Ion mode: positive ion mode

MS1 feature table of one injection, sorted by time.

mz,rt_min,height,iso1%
778.662,17.62,1.8e1,-
647.557,17.63,6.7e1,-
703.618,17.63,4.1e1,-
697.602,17.63,3.5e1,-
545.422,17.63,2.7e1,-
852.630,17.63,1.8e1,-
556.441,17.63,1.7e1,-
630.535,17.64,6.7e1,-
803.727,17.64,2.1e1,-
821.463,17.65,7.4e1,-
938.683,17.65,5.2e1,-
537.880,17.65,4.5e1,-
629.520,17.65,4.4e1,-
655.549,17.65,4.0e1,-
796.687,17.65,2.9e1,-
903.668,17.65,2.9e1,-
462.816,17.65,2.7e1,-
780.815,17.65,2.1e1,-
1111.676,17.65,1.9e1,-
854.707,17.65,1.8e1,-
692.616,17.66,7.5e1,-
567.521,17.66,5.9e1,-
665.588,17.66,4.8e1,-
1246.642,17.66,4.4e1,-
615.504,17.66,4.3e1,-
530.804,17.66,3.3e1,-
748.638,17.66,3.1e1,-
1210.591,17.66,2.8e1,-
635.829,17.66,2.0e1,-
809.787,17.66,6.4e1,-
870.702,17.66,6.0e1,-
938.696,17.66,5.7e1,-
1006.678,17.66,4.3e1,-
1346.559,17.66,2.8e1,-
1013.727,17.67,4.4e1,-
549.486,17.67,3.4e1,-
558.466,17.67,2.7e1,-
613.472,17.67,2.7e1,-
326.858,17.67,2.7e1,-
102.093,17.67,2.3e1,-
